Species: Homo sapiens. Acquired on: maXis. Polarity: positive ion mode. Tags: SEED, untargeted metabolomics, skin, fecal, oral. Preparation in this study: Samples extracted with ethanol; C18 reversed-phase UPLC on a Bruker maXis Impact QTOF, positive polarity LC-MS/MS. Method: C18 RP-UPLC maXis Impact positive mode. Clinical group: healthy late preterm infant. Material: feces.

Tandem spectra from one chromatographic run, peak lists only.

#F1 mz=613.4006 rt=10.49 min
174.072 21
203.093 15
209.031 12
247.047 11
249.062 16
307.102 12
365.145 12
481.230 11
505.334 13
563.374 11
609.750 45
610.083 100
610.418 60
610.754 17

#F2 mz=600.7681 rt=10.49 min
115.076 30
117.091 62
175.133 53
313.197 46
351.222 31
380.246 65
389.251 86
409.268 68
438.289 61
447.293 100
467.308 54
496.329 38
505.335 77
563.376 46

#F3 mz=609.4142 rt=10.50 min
117.090 5
155.079 4
174.072 8
203.092 7
232.114 8
249.062 4
389.249 7
409.266 4
423.185 3
438.287 4
447.293 8
505.335 6
563.377 6
609.414 100

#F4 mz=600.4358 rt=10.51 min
117.091 70
175.133 49
313.199 37
351.223 40
371.239 41
380.245 56
389.250 93
409.268 62
438.288 65
447.291 100
467.308 58
496.328 39
505.337 81
563.375 43

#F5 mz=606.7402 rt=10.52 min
117.091 48
174.072 70
203.093 63
232.114 64
313.200 40
331.207 40
389.251 81
409.266 39
438.289 44
438.791 35
447.291 100
467.310 40
505.335 90
563.378 67

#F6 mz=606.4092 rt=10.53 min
117.091 51
174.072 71
175.133 42
203.093 68
232.112 65
249.063 43
313.198 46
371.241 39
380.245 45
389.253 88
438.286 48
447.294 83
505.334 100
563.378 78

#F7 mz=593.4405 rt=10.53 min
87.044 65
99.080 32
108.086 100
115.075 51
117.090 83
137.106 49
157.122 39
166.128 26
175.133 75
233.174 41
389.250 53
447.293 61
505.334 48
563.374 41

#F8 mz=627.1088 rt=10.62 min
117.092 49
174.071 37
175.133 31
203.090 34
232.114 37
380.245 38
389.251 54
438.288 30
447.290 61
467.308 37
505.334 56
563.376 48
621.415 44
624.033 100

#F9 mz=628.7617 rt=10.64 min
115.076 5
117.090 6
174.071 7
175.133 5
203.092 5
232.115 5
380.246 5
389.251 8
409.267 6
447.291 9
505.335 9
563.375 8
621.417 8
628.761 100

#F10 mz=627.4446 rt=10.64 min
117.092 54
174.071 46
175.131 49
186.124 44
203.092 54
232.113 56
389.252 59
409.264 65
447.291 100
467.310 45
505.335 91
563.378 76
621.418 87
624.036 73

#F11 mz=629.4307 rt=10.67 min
117.091 8
232.113 7
313.197 7
380.247 8
389.248 15
409.266 9
438.288 9
447.292 21
467.311 7
496.331 8
505.334 16
563.377 15
621.418 16
629.431 100

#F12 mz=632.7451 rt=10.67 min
174.072 14
203.092 9
209.032 7
232.112 10
249.064 12
261.132 8
505.333 8
539.271 7
563.378 8
621.418 10
629.095 47
629.431 100
629.765 59
630.098 18

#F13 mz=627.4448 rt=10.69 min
117.091 61
174.072 62
175.132 55
186.124 39
203.092 39
232.114 55
331.208 42
389.249 91
409.266 56
438.290 53
447.293 100
505.335 74
563.377 84
621.418 86

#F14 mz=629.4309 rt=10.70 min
117.091 9
174.071 6
232.112 8
380.244 6
389.252 12
409.268 8
438.287 7
447.292 14
467.311 7
496.329 6
505.335 13
563.376 12
621.418 15
629.430 100

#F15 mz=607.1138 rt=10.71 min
79.066 12
87.044 63
97.066 8
99.080 42
101.095 7
108.086 11
115.076 39
116.081 6
117.091 100
118.094 11
157.122 27
175.133 57
176.135 10
233.176 18

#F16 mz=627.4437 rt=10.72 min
117.091 48
174.072 49
175.133 36
203.093 46
232.114 52
380.246 41
389.250 78
409.267 44
438.288 41
447.293 100
467.310 42
505.333 74
563.377 72
621.418 70

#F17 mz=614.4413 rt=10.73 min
87.045 70
99.081 35
108.086 99
115.075 51
117.091 100
137.107 56
157.122 62
166.127 46
175.133 71
233.173 41
389.250 38
447.290 56
505.334 61
563.378 39

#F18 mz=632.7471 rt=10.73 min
174.072 14
203.092 13
232.113 9
249.060 13
307.104 9
365.146 8
447.294 9
505.333 10
563.376 9
621.419 12
629.096 58
629.430 100
629.764 67
630.099 27

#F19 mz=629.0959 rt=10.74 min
117.091 5
174.072 7
203.092 4
232.114 4
389.251 8
409.268 4
438.287 6
447.291 10
467.307 4
496.332 4
505.333 9
563.376 7
621.418 9
629.096 100

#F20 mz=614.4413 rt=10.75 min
87.045 45
99.081 37
108.086 100
115.075 35
117.091 89
137.107 32
157.122 45
166.128 26
175.133 62
233.173 42
389.249 38
447.291 50
505.333 34
563.374 29

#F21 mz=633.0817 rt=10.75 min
174.072 29
203.093 25
209.030 16
232.113 22
249.062 25
261.136 18
307.102 17
365.147 18
505.337 21
563.376 21
621.417 27
629.431 91
629.765 100
630.099 51

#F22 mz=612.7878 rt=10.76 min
87.044 53
99.080 40
108.086 93
115.075 52
117.091 100
137.107 45
157.122 72
166.127 33
175.132 97
233.174 38
389.251 47
447.293 61
505.336 45
563.377 44

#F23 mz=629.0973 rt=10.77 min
117.091 4
174.071 5
175.071 4
249.062 5
380.245 5
389.250 8
409.268 5
438.289 6
447.292 11
467.310 5
505.335 8
563.376 8
621.418 10
629.097 100

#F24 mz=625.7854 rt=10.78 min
117.090 18
232.113 15
380.245 20
389.252 31
409.267 21
438.288 19
447.292 42
467.311 21
505.334 35
563.374 29
621.417 31
622.029 57
623.032 100
624.031 17

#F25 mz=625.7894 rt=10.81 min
117.091 18
174.073 13
175.134 12
389.251 25
409.270 12
438.288 17
447.292 28
467.307 17
505.334 20
563.378 22
621.418 27
622.028 55
623.033 100
624.034 18

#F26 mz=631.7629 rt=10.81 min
174.071 4
203.092 4
232.112 3
249.062 5
365.146 3
423.189 3
505.334 3
563.378 5
621.419 4
628.761 99
629.097 100
629.431 60
629.765 26
630.098 8

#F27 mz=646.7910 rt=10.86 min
117.091 53
174.072 37
175.132 36
313.199 37
337.104 100
380.245 36
389.248 42
409.267 34
438.286 33
447.292 83
467.309 32
505.333 47
563.378 67
621.415 50

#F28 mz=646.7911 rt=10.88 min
115.075 49
117.091 64
175.132 76
203.094 48
337.104 79
389.251 80
409.268 53
438.288 73
447.291 100
467.305 55
496.330 49
505.334 85
563.378 90
621.418 84

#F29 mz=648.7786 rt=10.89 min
117.091 12
337.104 31
380.245 8
389.250 14
409.268 14
438.287 11
447.292 14
467.312 9
496.332 9
505.333 18
563.377 16
621.419 17
622.422 7
648.778 100

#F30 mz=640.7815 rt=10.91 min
117.091 76
157.122 38
175.133 55
380.247 61
389.250 100
409.268 73
438.288 59
447.293 92
467.308 52
467.810 34
496.331 40
505.332 76
563.374 80
621.420 51

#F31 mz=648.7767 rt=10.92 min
117.091 8
174.072 7
232.113 8
337.104 19
380.248 9
389.251 14
409.267 11
438.288 12
447.293 17
467.309 13
505.334 14
563.376 13
621.419 16
648.778 100

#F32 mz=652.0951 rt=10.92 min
174.072 10
203.091 8
249.062 8
307.105 8
337.104 32
365.145 8
505.335 7
621.417 10
648.111 8
648.443 87
648.778 100
649.112 64
649.446 20
649.780 6

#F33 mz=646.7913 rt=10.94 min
117.091 64
175.132 43
331.208 32
337.105 41
380.247 42
389.252 79
409.265 46
438.287 60
447.292 100
467.309 51
496.328 41
505.334 87
563.377 80
621.417 79

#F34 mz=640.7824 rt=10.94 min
115.075 41
117.091 78
175.133 69
331.208 41
380.245 60
389.250 86
409.267 61
438.291 74
447.293 100
467.310 53
496.326 50
505.333 82
563.377 72
621.421 66

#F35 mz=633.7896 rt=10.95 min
87.044 55
99.081 41
108.086 76
115.076 45
117.091 100
137.106 41
157.122 66
166.128 60
175.133 65
233.174 43
389.251 42
447.293 50
505.336 44
563.373 37

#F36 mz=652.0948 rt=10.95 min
174.072 9
203.094 10
232.114 8
249.062 8
307.103 8
337.104 16
365.148 8
621.418 8
648.112 7
648.444 73
648.777 100
649.112 61
649.446 23
649.780 6

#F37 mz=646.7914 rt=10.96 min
117.091 53
175.133 38
232.113 30
380.245 38
389.250 65
409.267 58
438.287 56
447.292 100
467.311 51
496.330 42
505.335 77
525.353 29
563.376 69
621.418 79

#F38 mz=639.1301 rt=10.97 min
117.091 100
175.133 58
351.225 43
380.246 58
389.251 79
409.267 67
438.287 78
438.792 49
447.292 85
467.309 77
496.331 52
505.334 80
563.375 67
621.424 52

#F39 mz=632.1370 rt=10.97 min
87.044 38
99.082 35
108.086 100
115.075 39
117.091 94
137.107 33
157.122 50
166.129 34
175.132 62
233.175 40
389.251 39
447.292 46
505.335 31
563.380 28

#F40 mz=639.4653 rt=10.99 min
117.091 77
175.133 56
351.226 42
380.247 58
389.251 82
409.268 81
438.290 73
438.792 40
447.293 100
467.310 76
496.331 38
505.335 78
563.378 45
621.419 54

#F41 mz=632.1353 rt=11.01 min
87.045 61
99.081 39
108.086 100
115.075 39
117.091 100
137.107 48
157.122 61
175.133 65
233.175 48
389.247 43
447.293 47
505.333 45
563.375 35
621.418 36

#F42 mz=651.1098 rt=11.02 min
174.072 4
203.092 3
232.114 4
247.047 3
337.104 6
365.146 4
505.334 4
563.376 4
621.418 5
648.110 100
648.444 98
648.778 70
649.112 31
649.446 9

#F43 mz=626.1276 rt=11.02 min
87.045 6
99.081 8
101.095 4
115.075 7
117.092 14
157.121 5
175.134 7
233.176 10
540.007 4
541.009 7
559.018 4
622.031 9
623.031 100
624.035 24

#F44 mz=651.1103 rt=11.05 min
174.071 4
203.092 3
232.113 3
247.048 3
249.063 4
337.104 9
447.290 3
563.374 4
621.418 4
648.109 97
648.443 100
648.779 68
649.112 29
649.448 9

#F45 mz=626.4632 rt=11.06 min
87.045 7
99.082 6
115.076 6
117.091 11
157.122 6
175.133 8
233.174 8
414.979 3
478.984 3
541.008 13
559.023 6
622.037 3
623.032 100
624.032 26

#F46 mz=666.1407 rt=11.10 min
115.075 49
117.089 72
175.133 45
380.248 40
389.251 100
409.272 40
438.289 52
447.293 84
467.311 46
496.331 47
505.334 91
525.353 51
563.375 90
621.414 79

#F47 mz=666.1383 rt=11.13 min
115.075 36
117.091 80
175.133 55
351.225 39
380.243 41
389.251 68
409.267 68
438.286 52
447.292 100
467.311 53
496.331 61
505.335 72
563.375 69
621.418 63

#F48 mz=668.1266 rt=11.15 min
117.091 13
371.242 8
380.247 9
389.251 18
409.266 15
438.287 17
447.292 21
467.309 15
496.332 11
505.335 19
525.349 8
563.375 14
621.417 16
668.124 100

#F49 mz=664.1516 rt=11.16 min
117.091 85
175.132 61
380.247 66
389.251 87
409.265 63
438.287 72
438.790 44
447.294 100
467.308 73
496.328 47
505.336 100
525.349 40
563.377 88
621.420 72

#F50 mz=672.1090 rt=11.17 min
155.079 19
174.072 30
203.093 32
209.031 20
232.113 32
249.061 21
261.132 22
307.104 27
563.377 22
597.313 21
621.418 25
668.461 100
668.794 68
669.132 24

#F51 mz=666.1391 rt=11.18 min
117.092 59
175.132 48
371.241 34
380.246 41
389.251 77
409.269 55
438.289 62
447.293 100
467.310 55
496.331 49
505.335 88
525.352 31
563.376 69
621.417 76

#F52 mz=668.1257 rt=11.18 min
117.091 10
351.224 7
380.246 11
389.251 12
409.268 11
438.291 14
447.292 17
467.310 13
467.810 6
496.328 11
505.335 13
563.376 14
621.417 14
668.126 100

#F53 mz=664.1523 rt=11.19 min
117.091 75
175.132 46
380.247 42
389.251 77
409.267 60
438.289 62
438.788 37
447.293 100
467.310 62
467.809 36
496.331 49
505.334 74
563.377 74
621.418 72

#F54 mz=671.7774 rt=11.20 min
174.072 13
203.093 17
232.115 14
249.062 9
307.104 10
365.144 10
423.186 9
563.376 11
621.417 10
667.793 16
668.126 100
668.461 79
668.793 48
669.127 12

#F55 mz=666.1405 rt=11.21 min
117.091 69
175.133 51
380.245 41
389.252 73
409.268 68
438.289 68
438.792 42
447.292 100
467.310 62
496.332 53
505.335 85
525.351 35
563.376 82
621.420 83

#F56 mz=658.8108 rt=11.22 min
117.090 81
157.122 44
175.132 75
233.175 38
380.246 50
389.250 93
409.268 74
438.288 88
447.292 100
467.311 72
496.330 58
505.335 79
563.376 54
621.419 67

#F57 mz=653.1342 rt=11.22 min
87.045 23
108.086 60
115.075 23
117.091 48
137.107 28
157.122 30
166.127 22
175.133 43
337.105 100
338.108 28
389.253 28
447.292 23
505.337 22
563.375 28

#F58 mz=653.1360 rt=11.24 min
87.045 28
99.080 20
108.086 56
115.075 19
117.091 53
137.107 28
157.122 18
175.131 47
233.173 27
337.105 100
338.109 23
447.292 25
505.334 25
563.377 23

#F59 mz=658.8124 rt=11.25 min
117.091 68
157.122 37
175.132 56
186.124 39
380.248 59
389.250 72
409.268 89
438.288 63
447.292 100
467.309 68
496.329 46
505.334 66
563.378 52
621.417 44

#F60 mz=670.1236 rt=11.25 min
174.070 2
389.251 2
447.292 2
505.332 3
563.378 2
621.419 3
667.456 77
667.791 100
668.125 60
668.460 26

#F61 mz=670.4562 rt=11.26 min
174.070 2
203.091 3
232.113 2
249.063 2
365.147 2
505.334 2
539.271 2
563.376 3
621.418 3
667.456 94
667.791 100
668.125 72
668.459 35
668.793 10

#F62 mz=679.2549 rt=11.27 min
117.090 8
337.103 46
338.110 10
365.136 100
366.140 18
367.144 4
409.267 3
438.291 4
445.279 3
447.294 3
563.378 5
621.417 4
677.127 3
677.473 3

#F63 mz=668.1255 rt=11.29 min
117.091 10
175.132 7
380.246 10
389.251 13
409.268 13
438.288 11
438.790 7
447.292 17
467.309 11
496.329 8
505.335 13
563.376 13
621.419 15
668.126 100

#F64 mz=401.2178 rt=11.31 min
116.973 8
147.117 17
163.073 7
191.142 9
246.090 7
248.073 15
250.060 8
264.104 21
344.661 7
345.167 11
352.678 56
353.181 36
353.677 31
399.306 100

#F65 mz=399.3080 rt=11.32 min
147.116 8
191.144 12
208.039 6
246.094 4
248.070 10
264.102 14
271.109 4
324.652 7
328.034 4
344.666 3
352.681 35
353.182 20
353.678 15
399.308 100

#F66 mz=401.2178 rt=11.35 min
147.114 8
191.141 17
246.090 10
248.068 24
264.102 15
266.098 10
271.107 9
297.112 7
344.666 11
352.679 65
353.179 43
353.679 24
354.177 12
399.307 100

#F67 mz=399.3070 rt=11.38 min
115.964 3
147.115 8
191.145 4
248.067 3
264.101 4
325.147 2
352.679 16
399.307 100

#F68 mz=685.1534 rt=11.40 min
117.091 100
175.133 60
186.123 58
389.249 66
409.264 66
438.289 80
445.281 54
447.293 95
467.304 56
496.336 60
505.335 86
563.379 76
621.417 76
679.460 100

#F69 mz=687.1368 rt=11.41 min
117.092 11
380.248 9
389.254 8
409.266 12
438.290 11
447.290 10
467.308 9
496.331 8
505.335 11
525.351 7
563.377 8
621.417 8
679.456 9
687.139 100

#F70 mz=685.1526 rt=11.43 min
117.090 63
175.133 64
380.245 49
389.249 91
409.267 85
438.287 87
447.292 100
467.308 72
496.335 47
505.336 90
525.350 48
563.377 85
621.417 85
679.462 92

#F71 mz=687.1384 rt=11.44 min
117.090 7
186.124 5
380.246 7
389.250 9
409.267 12
438.290 7
447.292 13
467.308 7
496.329 7
505.336 12
563.376 8
621.420 9
679.461 10
687.139 100

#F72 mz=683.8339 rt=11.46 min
117.090 62
175.132 57
233.175 42
380.246 39
389.251 72
409.270 55
438.287 72
447.292 100
467.308 68
496.331 41
505.334 71
563.375 74
621.420 73
679.457 76

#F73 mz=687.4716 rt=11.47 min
117.091 10
175.133 8
380.245 10
389.249 11
409.267 16
438.289 16
447.293 17
467.310 13
496.331 12
505.333 14
563.375 11
621.417 15
679.462 18
687.472 100

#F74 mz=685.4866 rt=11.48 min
117.092 72
175.132 64
233.174 46
389.251 70
409.266 73
438.289 86
447.292 100
467.310 66
467.810 43
496.329 55
505.334 97
563.376 82
621.418 81
679.459 87

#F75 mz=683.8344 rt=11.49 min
117.091 60
175.132 44
380.247 54
389.249 67
409.267 59
438.290 60
438.792 36
447.292 100
467.309 56
496.329 51
505.334 69
563.378 55
621.418 66
679.459 70

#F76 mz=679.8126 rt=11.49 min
117.091 43
175.132 37
337.105 41
365.135 100
366.140 28
380.246 29
389.252 41
409.265 33
438.288 41
447.293 54
467.311 34
505.333 48
563.375 43
621.419 35

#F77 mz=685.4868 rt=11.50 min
117.091 74
175.133 47
380.247 57
389.250 67
409.268 67
438.289 79
447.292 97
467.309 79
496.329 54
505.337 97
525.352 40
563.377 82
621.418 98
679.461 100

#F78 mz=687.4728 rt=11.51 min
117.091 8
380.246 10
389.251 12
409.267 13
438.287 13
447.292 15
467.310 13
496.329 10
505.334 12
525.352 9
563.376 12
621.418 13
679.459 15
687.472 100

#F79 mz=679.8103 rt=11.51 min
117.091 61
175.133 41
337.103 42
365.136 100
366.138 26
389.251 50
409.268 36
438.287 40
447.293 62
467.308 37
496.331 42
505.334 57
563.376 41
621.420 37

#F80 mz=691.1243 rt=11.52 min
174.072 8
203.092 8
232.114 7
447.294 6
481.228 6
505.336 6
563.378 6
621.419 8
679.456 7
687.140 19
687.473 100
687.806 90
688.142 38
688.481 11

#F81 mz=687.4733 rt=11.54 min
117.091 9
380.246 8
389.252 11
409.267 11
438.288 13
438.789 6
447.293 14
467.309 11
496.330 10
505.334 11
563.377 11
621.420 13
679.460 14
687.473 100

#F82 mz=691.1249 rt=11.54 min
174.071 7
203.092 7
232.114 7
247.046 5
365.145 6
539.275 5
563.377 6
679.460 9
687.140 14
687.472 100
687.807 83
688.142 44
688.477 11
688.815 5

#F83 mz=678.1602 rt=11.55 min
117.091 40
175.132 34
337.105 57
365.135 100
380.243 25
389.253 32
409.266 33
438.288 33
447.291 41
467.310 35
496.334 25
505.337 40
563.376 33
621.417 27

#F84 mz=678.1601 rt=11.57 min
117.091 46
175.132 34
337.105 43
365.135 100
380.246 29
389.251 45
409.269 42
438.288 48
447.293 58
467.310 40
496.331 27
505.334 39
563.377 30
621.420 26

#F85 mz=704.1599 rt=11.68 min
175.132 18
365.135 100
366.138 14
389.251 21
409.267 17
438.287 15
445.277 16
447.289 25
467.307 24
496.331 16
505.333 18
561.354 14
621.419 13
679.457 20

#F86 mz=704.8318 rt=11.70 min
115.075 18
117.090 22
365.135 100
366.136 17
380.245 20
389.250 29
409.268 26
438.285 18
447.292 23
467.309 31
496.335 16
505.337 32
563.377 26
679.460 32

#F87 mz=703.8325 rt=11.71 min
115.076 31
117.092 23
365.135 100
409.268 41
438.286 37
447.294 37
467.315 41
496.331 29
505.335 47
525.354 26
561.360 24
563.374 30
621.417 33
679.455 34

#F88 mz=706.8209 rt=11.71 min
117.090 12
365.134 81
366.140 16
380.244 10
389.253 12
409.268 13
438.289 18
447.290 12
467.307 16
496.330 15
505.336 15
563.374 11
679.461 16
706.822 100

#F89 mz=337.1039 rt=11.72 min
105.034 3
117.962 6
335.187 20
337.104 100

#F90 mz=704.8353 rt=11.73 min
117.090 35
175.133 24
365.136 100
380.246 20
389.252 22
409.266 27
438.287 34
447.291 42
467.309 27
496.330 21
505.331 23
563.378 35
621.416 26
679.458 25

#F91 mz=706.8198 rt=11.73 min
117.091 9
365.135 47
366.139 10
409.267 9
438.285 12
447.295 14
467.313 13
496.329 16
505.333 11
563.377 10
621.415 10
679.461 11
680.464 7
706.819 100
